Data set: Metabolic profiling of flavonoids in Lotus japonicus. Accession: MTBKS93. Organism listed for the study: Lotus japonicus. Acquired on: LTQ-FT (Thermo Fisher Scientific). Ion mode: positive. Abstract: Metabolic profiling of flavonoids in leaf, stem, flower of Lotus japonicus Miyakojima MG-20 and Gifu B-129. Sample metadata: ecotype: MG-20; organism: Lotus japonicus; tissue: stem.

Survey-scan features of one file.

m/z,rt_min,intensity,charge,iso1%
568.299,26.08,1.0e5,1,27
365.159,26.08,5.5e4,-,-
551.272,26.08,3.6e4,-,-
573.254,26.09,6.3e4,1,28
344.237,26.09,2.2e4,-,-
367.161,26.11,3.0e4,-,-
252.218,26.20,7.1e4,-,-
250.210,26.23,4.3e4,-,-
294.261,26.28,2.8e4,1,15
252.218,26.34,9.9e4,-,-
328.234,26.36,5.8e4,1,19
267.237,26.36,3.0e4,-,-
540.615,26.36,2.5e4,-,-
252.218,26.39,1.1e5,-,-
295.268,26.39,8.8e4,-,-
327.203,26.42,2.5e4,-,-
267.237,26.45,2.9e4,-,-
789.212,26.48,1.1e5,1,32
305.158,26.50,3.4e4,-,-
252.218,26.53,9.9e4,-,-
376.034,26.53,2.1e4,-,-
811.923,26.55,1.9e4,-,-
476.178,26.56,3.4e4,1,20
449.055,26.59,2.9e4,-,-
368.097,26.61,1.1e5,1,15
708.249,26.61,2.1e4,1,41
376.162,26.63,3.0e4,-,-
439.140,26.63,2.9e4,-,-
721.270,26.63,2.1e4,-,-
381.117,26.64,7.4e4,1,15
739.246,26.64,3.6e4,1,32
726.225,26.64,3.2e4,1,37
284.208,26.67,6.5e4,-,-
272.193,26.69,4.6e4,-,-
464.142,26.72,3.7e4,-,-
469.097,26.74,2.2e4,-,-
672.235,26.75,2.5e4,-,-
261.132,26.78,3.4e4,-,-
399.160,26.80,6.0e4,-,-
372.261,26.81,5.5e4,-,-
250.210,26.81,4.4e4,-,-
434.196,26.81,3.4e4,1,32
305.158,26.81,3.3e4,-,-
1019.008,26.81,2.2e4,2,73
360.131,26.81,2.0e4,-,-
436.151,26.83,5.2e4,2,45
785.328,26.83,2.0e4,1,37
815.339,26.84,6.0e4,1,34
525.097,26.84,5.9e4,1,20
644.237,26.84,3.5e4,2,56
448.134,26.84,2.8e4,2,29
797.328,26.84,2.5e4,-,-
529.093,26.84,2.3e4,-,-
1025.457,26.86,4.1e4,1,62
378.031,26.86,2.0e4,-,-
656.220,26.86,1.9e4,2,58
295.268,26.88,6.9e4,-,-
328.234,26.88,6.2e4,-,-
462.236,26.88,3.1e4,-,-
252.218,26.89,9.6e4,-,-
300.203,26.91,3.5e4,-,-
261.132,26.94,3.2e4,-,-
305.158,26.95,2.8e4,-,-
252.218,26.97,9.8e4,-,-
510.257,26.97,3.0e4,-,-
261.132,27.02,2.9e4,-,-
295.268,27.03,6.6e4,1,11
272.192,27.03,4.7e4,-,-
295.268,27.08,6.8e4,-,-
642.225,27.09,1.1e5,1,33
741.227,27.09,1.1e5,1,33
337.104,27.09,2.0e4,-,-
328.234,27.14,5.3e4,-,-
250.210,27.14,4.1e4,-,-
284.208,27.17,5.2e4,-,-
441.175,27.20,2.5e4,-,-
349.090,27.20,1.9e4,-,-
272.192,27.22,4.8e4,-,-
513.220,27.22,3.1e4,-,-
349.185,27.25,3.3e4,-,-
261.132,27.25,2.9e4,-,-
505.364,27.27,4.4e4,-,-
349.091,27.28,8.0e4,1,13
305.158,27.30,3.2e4,-,-
476.055,27.30,2.2e4,-,-
327.109,27.30,2.0e4,-,-
670.238,27.31,2.8e4,-,-
425.180,27.31,2.2e4,-,-
935.387,27.31,2.2e4,1,60
250.210,27.33,5.1e4,-,-
420.225,27.33,5.0e4,-,-
403.198,27.33,2.5e4,-,-
355.585,27.33,2.3e4,-,-
284.208,27.34,6.2e4,-,-
694.199,27.34,5.1e4,1,34
734.131,27.34,4.1e4,1,31
770.289,27.34,2.8e4,-,-
515.215,27.34,2.0e4,-,-
528.140,27.36,2.8e4,2,48
378.031,27.36,2.3e4,-,-
510.163,27.36,2.0e4,-,-
765.334,27.38,2.5e4,-,-
700.694,27.39,2.3e4,2,65
389.146,27.41,8.4e4,1,18
470.359,27.41,3.2e4,-,-
751.282,27.41,2.8e4,-,-
756.237,27.41,2.6e4,-,-
537.643,27.42,9.3e4,2,51
389.157,27.42,5.5e4,1,22
411.139,27.42,3.9e4,-,-
482.088,27.42,3.6e4,-,-
744.135,27.42,3.1e4,-,-
376.034,27.42,2.5e4,-,-
356.604,27.42,2.5e4,-,-
354.128,27.42,2.4e4,2,48
406.184,27.42,2.3e4,-,-
594.170,27.44,1.2e5,1,23
295.268,27.44,8.8e4,-,-
391.173,27.44,7.6e4,1,18
882.752,27.44,5.7e4,2,82
344.229,27.44,5.7e4,-,-
735.188,27.44,5.1e4,1,38
1053.360,27.44,3.3e4,1,48
1118.731,27.44,2.8e4,1,76
354.126,27.44,2.8e4,2,41
345.613,27.44,2.4e4,-,-
252.218,27.45,1.1e5,1,19
710.197,27.45,9.6e4,2,62
365.088,27.45,7.4e4,2,41
954.394,27.45,6.5e4,1,48
597.185,27.45,4.5e4,-,-
1058.316,27.45,3.9e4,1,43
549.626,27.45,3.7e4,2,38
368.092,27.45,3.7e4,-,-
1036.334,27.45,3.4e4,1,45
378.031,27.45,2.4e4,-,-
718.183,27.45,2.3e4,2,68
890.739,27.45,2.2e4,2,63
1055.309,27.45,2.2e4,2,108
1074.280,27.45,2.0e4,-,-
356.606,27.45,2.0e4,-,-
550.624,27.45,1.9e4,1,56
757.133,27.47,5.9e4,1,28
745.144,27.47,5.8e4,-,-
722.180,27.47,5.1e4,2,51
490.082,27.47,4.9e4,-,-
267.237,27.47,3.7e4,-,-
451.052,27.47,3.5e4,-,-
545.629,27.47,3.4e4,2,53
894.735,27.47,3.2e4,2,81
492.079,27.47,2.4e4,-,-
322.296,27.47,2.4e4,-,-
453.051,27.47,2.0e4,-,-
449.055,27.52,6.1e4,-,-
982.976,27.52,4.1e4,2,93
1125.693,27.53,3.1e4,-,-
408.182,27.53,2.7e4,-,-
469.356,27.54,1.0e5,-,-
295.268,27.54,7.8e4,-,-
349.185,27.54,2.4e4,-,-
284.208,27.56,5.6e4,-,-
731.198,27.56,2.0e4,-,-
642.225,27.57,7.8e4,1,28
252.218,27.61,1.0e5,-,-
496.166,27.61,4.4e4,1,22
381.134,27.64,1.2e5,1,15
386.090,27.64,6.9e4,1,17
364.108,27.64,3.0e4,-,-
403.198,27.65,9.4e4,1,21
420.225,27.65,2.0e4,-,-
252.218,27.67,9.8e4,-,-
284.208,27.67,4.8e4,-,-
505.364,27.68,4.6e4,1,29
839.280,27.68,2.4e4,1,39
328.234,27.70,4.0e4,-,-
267.237,27.70,3.5e4,-,-
261.132,27.70,3.1e4,-,-
506.189,27.70,2.0e4,-,-
844.236,27.70,1.9e4,-,-
919.278,27.72,3.6e4,1,31
476.169,27.73,3.8e4,1,13
290.080,27.73,2.2e4,-,-
378.031,27.73,2.0e4,-,-
562.093,27.75,8.7e4,1,24
707.198,27.75,3.2e4,2,66
543.105,27.75,2.8e4,-,-
1039.494,27.75,2.6e4,2,95
554.099,27.75,2.2e4,-,-
939.281,27.76,1.2e5,1,40
459.152,27.76,8.4e4,1,24
250.210,27.76,5.4e4,-,-
979.213,27.76,5.2e4,1,48
327.109,27.76,4.3e4,-,-
1067.431,27.76,3.8e4,1,59
267.237,27.76,3.5e4,-,-
504.210,27.76,3.0e4,1,26
971.218,27.76,2.7e4,1,31
785.255,27.76,2.3e4,-,-
440.151,27.76,2.1e4,-,-
335.135,27.78,7.1e4,1,16
478.125,27.78,4.9e4,2,48
328.234,27.78,3.7e4,-,-
833.274,27.78,3.2e4,1,48
269.566,27.78,2.2e4,-,-
983.208,27.78,1.9e4,-,-
566.088,27.79,2.8e4,1,29
353.146,27.79,2.4e4,-,-
370.172,27.81,3.5e4,-,-
828.319,27.81,3.0e4,-,-
375.128,27.81,3.0e4,1,19
856.349,27.82,3.3e4,-,-
294.261,27.82,1.9e4,-,-
861.306,27.84,2.0e4,-,-
398.204,27.89,8.6e4,1,16
409.185,27.89,5.6e4,-,-
403.159,27.89,5.0e4,1,21
250.210,27.92,4.2e4,-,-
284.208,27.93,4.7e4,-,-
343.177,28.03,1.9e4,-,-
284.208,28.04,5.1e4,-,-
411.201,28.07,6.4e4,1,21
295.268,28.10,7.2e4,-,-
328.234,28.10,3.6e4,-,-
496.166,28.12,5.0e4,1,27
267.238,28.13,2.2e4,-,-
302.124,28.15,3.0e4,-,-
287.111,28.15,2.6e4,-,-
344.229,28.20,3.7e4,-,-
272.192,28.22,5.4e4,-,-
284.208,28.22,4.6e4,-,-
294.261,28.23,2.4e4,-,-
250.210,28.29,4.3e4,1,13
295.268,28.31,7.0e4,-,-
305.158,28.31,2.7e4,-,-
469.356,28.34,9.6e4,1,32
267.237,28.34,3.2e4,-,-
328.234,28.35,3.8e4,-,-
252.218,28.42,9.8e4,-,-
271.186,28.45,1.9e4,1,22
422.197,28.48,1.2e5,1,18
582.278,28.48,3.4e4,1,22
284.208,28.51,5.2e4,-,-
263.054,28.51,4.2e4,-,-
378.031,28.51,2.0e4,1,35
506.189,28.53,9.0e4,1,21
511.145,28.53,4.3e4,1,23
611.164,28.53,3.1e4,1,33
930.955,28.53,2.2e4,-,-
280.559,28.53,2.2e4,-,-
746.255,28.53,2.2e4,-,-
263.054,28.54,1.1e5,-,-
751.210,28.54,3.1e4,1,38
344.012,28.54,2.7e4,-,-
280.083,28.54,2.2e4,-,-
999.215,28.56,4.4e4,1,51
849.350,28.56,3.7e4,-,-
380.579,28.56,3.5e4,-,-
759.149,28.56,3.5e4,1,31
250.210,28.57,5.0e4,-,-
534.048,28.57,4.3e4,-,-
774.114,28.57,3.5e4,-,-
261.132,28.57,3.1e4,-,-
481.184,28.57,2.9e4,-,-
1015.187,28.57,2.4e4,-,-
1014.179,28.57,2.0e4,-,-
258.098,28.59,9.9e4,1,13
547.046,28.59,8.6e4,1,22
766.170,28.59,3.6e4,-,-
294.261,28.59,2.3e4,-,-
280.083,28.60,3.4e4,-,-
786.115,28.60,2.6e4,-,-
775.122,28.62,6.1e4,1,38
504.122,28.62,3.8e4,1,12
628.129,28.62,3.5e4,-,-
752.159,28.64,2.7e4,-,-
978.295,28.64,2.5e4,1,41
633.124,28.64,1.9e4,1,60
787.111,28.65,3.4e4,-,-
748.162,28.65,2.1e4,2,72
740.175,28.67,9.1e4,2,76
481.136,28.67,5.8e4,-,-
508.096,28.67,3.9e4,2,43
632.126,28.67,3.1e4,2,75
628.631,28.67,2.5e4,2,43
498.163,28.68,1.2e5,1,24
1101.703,28.68,5.8e4,1,66
491.215,28.68,4.6e4,1,23
512.093,28.68,3.4e4,1,52
783.116,28.70,9.9e4,1,38
387.203,28.70,3.5e4,1,23
745.160,28.70,3.4e4,1,42
741.179,28.70,3.1e4,-,-
738.229,28.70,2.7e4,1,36
860.209,28.70,2.4e4,2,100
752.661,28.70,2.0e4,-,-
1023.183,28.71,3.4e4,1,52
505.095,28.71,3.3e4,-,-
378.031,28.71,2.6e4,1,31
300.203,28.71,2.4e4,-,-
711.217,28.71,2.0e4,-,-
584.077,28.71,2.0e4,-,-
765.166,28.73,1.1e5,-,-
252.218,28.73,9.3e4,-,-
267.237,28.73,3.1e4,-,-
628.202,28.73,2.4e4,1,26
546.051,28.74,3.0e4,-,-
376.034,28.74,2.8e4,-,-
525.101,28.76,4.5e4,-,-
300.203,28.76,2.8e4,-,-
261.132,28.76,2.7e4,-,-
380.078,28.78,1.0e5,-,-
295.268,28.79,7.1e4,1,8
582.279,28.79,2.1e4,-,-
385.039,28.81,3.3e4,-,-
638.153,28.81,2.3e4,2,53
930.453,28.81,2.3e4,1,58
516.268,28.82,4.3e4,1,19
260.045,28.82,3.0e4,-,-
1019.272,28.82,2.8e4,1,62
701.230,28.82,2.1e4,-,-
284.208,28.84,5.4e4,-,-
499.241,28.84,5.1e4,1,25
757.200,28.84,4.3e4,-,-
780.209,28.84,3.2e4,-,-
511.195,28.84,3.1e4,-,-
521.223,28.85,2.1e4,-,-
456.210,28.87,1.1e5,1,18
461.165,28.87,6.2e4,1,14
339.094,28.88,3.9e4,-,-
439.183,28.88,3.8e4,1,20
478.194,28.90,2.9e4,-,-
252.218,28.95,9.4e4,-,-
284.208,28.95,4.5e4,-,-
375.150,28.95,2.1e4,-,-
379.102,28.98,5.5e4,1,12
760.344,28.98,5.4e4,1,30
795.383,28.98,4.1e4,1,43
765.299,28.98,3.8e4,1,43
369.193,28.98,2.9e4,-,-
387.203,28.98,2.6e4,-,-
374.146,28.99,1.2e5,-,-
790.428,28.99,8.4e4,1,38
250.210,28.99,5.5e4,-,-
406.177,28.99,2.3e4,2,60
252.218,29.01,1.1e5,-,-
261.132,29.01,3.8e4,-,-
495.123,29.01,2.7e4,-,-
300.203,29.02,3.0e4,-,-
378.031,29.02,2.5e4,-,-
603.171,29.02,2.3e4,-,-
591.187,29.04,4.1e4,2,52
344.229,29.04,3.6e4,-,-
252.410,29.04,3.5e4,3,36
433.115,29.04,2.3e4,-,-
1165.407,29.04,2.3e4,-,-
784.184,29.04,2.0e4,2,78
378.615,29.05,1.1e5,2,38
379.114,29.05,5.7e4,-,-
378.608,29.05,4.6e4,2,41
969.299,29.05,2.3e4,2,99
776.198,29.07,7.3e4,2,73
252.410,29.07,3.5e4,3,37
256.177,29.07,2.1e4,-,-
439.115,29.09,2.8e4,-,-
426.588,29.09,2.2e4,2,50
430.585,29.09,2.1e4,-,-
284.208,29.10,5.4e4,-,-
418.602,29.10,4.5e4,2,34
422.198,29.10,4.2e4,-,-
328.234,29.10,3.8e4,-,-
305.158,29.10,3.1e4,-,-
376.034,29.10,2.8e4,-,-
801.189,29.10,2.8e4,1,43
505.364,29.13,5.4e4,1,26
272.192,29.15,5.9e4,-,-
544.300,29.16,1.2e5,1,24
429.178,29.16,2.2e4,-,-
464.215,29.18,2.9e4,-,-
469.170,29.19,3.6e4,-,-
261.132,29.19,3.2e4,-,-
284.208,29.21,4.5e4,-,-
521.204,29.24,8.5e4,1,30
272.192,29.24,5.3e4,-,-
420.182,29.24,4.9e4,-,-
556.242,29.24,4.3e4,1,27
561.197,29.24,3.0e4,1,27
295.268,29.26,7.1e4,-,-
252.218,29.30,9.6e4,-,-
307.094,29.30,3.1e4,-,-
886.266,29.33,5.6e4,1,37
908.249,29.33,4.6e4,1,41
743.207,29.33,2.0e4,1,65
321.119,29.41,4.8e4,-,-
329.076,29.43,2.9e4,-,-
415.255,29.44,1.1e5,1,18
451.071,29.44,4.6e4,1,22
717.236,29.44,4.4e4,1,26
676.199,29.44,2.6e4,-,-
453.212,29.44,2.6e4,-,-
671.244,29.44,2.2e4,-,-
